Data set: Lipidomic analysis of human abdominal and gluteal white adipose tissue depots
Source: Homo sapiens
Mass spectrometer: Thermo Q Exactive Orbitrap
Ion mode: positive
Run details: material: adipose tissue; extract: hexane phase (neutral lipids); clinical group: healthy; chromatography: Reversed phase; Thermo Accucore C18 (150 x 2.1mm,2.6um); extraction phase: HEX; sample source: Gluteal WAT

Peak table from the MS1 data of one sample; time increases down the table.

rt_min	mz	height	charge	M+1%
29.92	896.7213	7.0e4	-	-
29.96	281.2115	8.4e4	-	-
30.05	412.8539	3.9e5	-	-
30.05	344.8661	2.0e5	-	-
30.05	288.2537	1.1e5	-	-
30.05	773.2757	1.1e5	-	-
30.05	891.8226	8.3e4	-	-
30.05	633.8070	7.3e4	-	-
30.10	612.5573	9.6e5	-	-
30.10	604.7909	1.6e5	-	-
30.10	538.8004	1.5e5	-	-
30.10	668.5472	8.7e4	-	-
30.10	363.3110	8.4e4	-	-
30.10	682.5628	7.2e4	-	-
30.14	563.8224	1.3e5	-	-
30.14	674.7754	1.2e5	-	-
30.14	341.0941	8.2e4	-	-
30.14	793.6757	7.8e4	-	-
30.19	470.8126	1.6e5	-	-
30.23	309.2055	2.6e5	-	-
30.23	500.3955	8.5e4	-	-
30.23	550.4920	8.4e4	-	-
30.23	476.3299	7.8e4	-	-
30.23	776.6417	7.0e4	-	-
30.27	469.3299	2.5e5	-	-
30.27	260.9493	8.5e4	-	-
30.27	834.7189	7.4e4	-	-
30.27	767.7855	7.3e4	-	-
30.32	536.8034	1.6e5	-	-
30.32	307.1905	9.4e4	-	-
30.36	371.3271	9.6e4	-	-
30.36	670.5626	9.0e4	-	-
30.41	478.9279	7.0e4	-	-
30.50	308.2799	1.3e5	-	-
30.50	450.3583	8.1e4	-	-
30.50	271.1889	7.9e4	-	-
30.50	352.2467	7.6e4	-	-
30.50	280.2356	7.4e4	-	-
30.54	518.8843	8.2e4	-	-
30.54	845.8006	8.0e4	-	-
30.58	575.8479	8.0e4	-	-
30.58	470.3335	7.9e4	-	-
30.58	550.2187	7.6e4	-	-
30.58	625.8509	7.3e4	-	-
30.63	410.8569	5.9e5	-	-
30.63	311.2576	1.7e5	-	-
30.63	1032.7728	7.6e4	-	-
30.67	930.7765	8.2e4	-	-
30.72	540.4478	2.5e5	1	34
30.72	284.9937	1.6e5	-	-
30.72	648.4631	9.2e4	-	-
30.72	257.1362	9.0e4	-	-
30.72	737.6133	8.8e4	-	-
30.72	576.5076	8.7e4	-	-
30.72	888.8038	8.7e4	-	-
30.72	325.2002	8.1e4	-	-
30.72	276.8789	7.6e4	-	-
30.76	502.3747	8.0e4	-	-
30.85	453.3986	8.3e4	-	-
30.85	275.2009	8.1e4	-	-
30.89	493.3510	1.6e5	-	-
30.89	767.7850	9.4e4	-	-
30.89	255.1594	9.0e4	-	-
30.89	300.2173	7.7e4	-	-
30.94	628.4999	1.3e5	-	-
30.94	286.9075	8.5e4	-	-
30.98	424.3639	3.5e5	-	-
31.03	521.3824	2.6e5	-	-
31.07	553.4607	1.1e5	-	-
31.07	450.3584	8.1e4	-	-
31.12	468.3904	4.0e5	-	-
31.12	261.0772	1.9e5	-	-
31.12	497.4251	9.1e4	-	-
31.12	615.4870	8.6e4	-	-
31.12	474.3797	8.4e4	-	-
31.12	437.3462	8.1e4	-	-
31.16	284.9105	2.6e5	-	-
31.16	255.2322	1.9e5	-	-
31.21	793.7120	8.6e4	-	-
31.21	793.6757	8.5e4	-	-
31.21	299.1470	7.9e4	-	-
31.25	281.2114	8.2e4	-	-
31.29	328.0119	1.8e5	-	-
31.29	288.9557	1.1e5	-	-
31.29	855.8297	8.0e4	-	-
31.34	285.2985	1.0e5	-	-
31.34	637.5616	8.7e4	-	-
31.38	832.2420	7.7e4	-	-
31.38	682.5626	7.5e4	-	-
31.38	275.2009	7.3e4	-	-
31.43	337.2163	8.3e4	-	-
31.47	670.5624	1.0e5	-	-
31.47	497.4251	8.9e4	-	-
31.47	363.1719	8.5e4	-	-
31.47	263.0818	7.7e4	-	-
31.52	541.4511	8.6e4	-	-
31.56	698.5936	1.1e5	-	-
31.60	267.1959	6.8e5	1	19
31.60	518.8841	7.7e4	-	-
31.65	427.2459	7.4e4	-	-
31.69	298.3473	1.4e5	-	-
31.74	834.7185	8.4e4	-	-
31.74	255.1958	8.2e4	-	-
31.78	425.2155	3.5e5	-	-
31.78	549.4143	1.6e5	-	-
31.78	631.8099	1.2e5	-	-
31.78	623.3047	8.8e4	-	-
31.83	478.1790	9.1e4	-	-
31.83	271.1889	7.8e4	-	-
31.87	441.2984	7.2e5	-	-
31.87	548.8292	2.9e5	-	-
31.87	429.2618	1.9e5	-	-
31.87	818.7816	1.9e5	-	-
31.87	672.7781	1.3e5	-	-
31.87	954.7571	1.1e5	-	-
31.87	742.7625	9.7e4	-	-
31.87	464.9122	9.0e4	-	-
31.87	793.6753	8.8e4	-	-
31.87	684.5783	8.3e4	-	-
31.87	371.3271	7.1e4	-	-
31.92	393.2992	8.9e5	-	-
31.92	639.5764	4.2e5	-	-
31.92	480.8414	3.1e5	-	-
31.92	685.4367	2.5e5	1	51
31.92	684.8040	2.2e5	-	-
31.92	740.7655	1.1e5	-	-
31.92	876.7323	9.4e4	-	-
31.92	371.1016	8.3e4	-	-
31.92	476.3300	8.2e4	-	-
31.96	614.8195	4.0e5	-	-
31.96	750.7943	2.6e5	-	-
31.96	888.7657	2.3e5	-	-
31.96	385.2353	1.5e5	-	-
31.96	693.8382	8.3e4	-	-
31.96	838.7488	8.0e4	-	-
31.96	359.8591	8.0e4	-	-
32.00	546.8322	4.3e5	-	-
32.00	644.4949	1.4e5	-	-
32.05	394.3024	2.3e5	-	-
32.05	752.7916	1.8e5	-	-
32.05	455.3141	1.6e5	-	-
32.05	469.3938	1.2e5	-	-
32.05	454.2935	1.1e5	-	-
32.09	415.2732	3.4e5	-	-
32.09	260.9493	9.8e4	-	-
32.14	442.3020	2.3e5	-	-
32.14	450.8963	1.3e5	-	-
32.14	820.7790	1.2e5	-	-
32.14	832.2415	6.9e4	-	-
32.18	569.4343	1.8e5	1	47
32.18	337.2352	1.1e5	-	-
32.23	352.8979	1.2e6	-	-
32.23	354.8948	3.8e5	-	-
32.23	497.8317	9.3e4	-	-
32.23	835.7659	8.7e4	-	-
32.23	457.2750	7.7e4	-	-
32.23	280.2355	7.3e4	-	-
32.27	682.8069	3.4e5	-	-
32.27	616.8166	2.6e5	-	-
32.27	430.2437	1.9e5	-	-
32.27	606.7879	1.4e5	-	-
32.27	886.7679	1.4e5	-	-
32.27	421.8890	1.2e5	-	-
32.27	470.3334	9.4e4	-	-
32.27	251.1634	9.3e4	-	-
32.27	255.1958	8.5e4	-	-
32.27	773.2755	7.9e4	-	-
32.27	319.2251	7.3e4	-	-
32.31	478.8446	5.0e5	-	-
32.31	313.3662	1.6e5	-	-
32.31	659.2883	1.6e5	-	-
32.31	420.9687	9.5e4	-	-
32.31	299.1470	8.5e4	-	-
32.31	281.2115	7.6e4	-	-
32.31	502.3747	7.0e4	-	-
32.36	584.4742	1.9e5	-	-
32.40	350.9875	2.3e5	-	-
32.40	363.3110	9.6e4	-	-
32.40	699.7969	9.5e4	-	-
32.40	768.7069	8.8e4	-	-
32.45	437.8759	3.6e5	-	-
32.45	381.2254	1.1e5	-	-
32.49	429.2409	6.7e5	-	-
32.49	505.8638	3.0e5	-	-
32.49	573.8511	2.8e5	-	-
32.49	369.8883	2.2e5	-	-
32.49	709.8259	2.0e5	-	-
32.49	385.1547	1.8e5	-	-
32.53	422.8823	5.7e5	-	-
32.53	349.0605	3.1e5	-	-
32.53	864.7650	2.6e5	-	-
32.53	641.8385	2.4e5	-	-
32.53	348.9906	2.4e5	-	-
32.53	391.1077	2.1e5	-	-
32.53	777.8136	1.8e5	-	-
32.53	845.8006	1.3e5	-	-
32.53	343.1317	1.3e5	-	-
32.53	507.8602	1.1e5	-	-
32.58	326.3785	1.4e6	1	31
32.58	556.8609	1.3e6	1	9
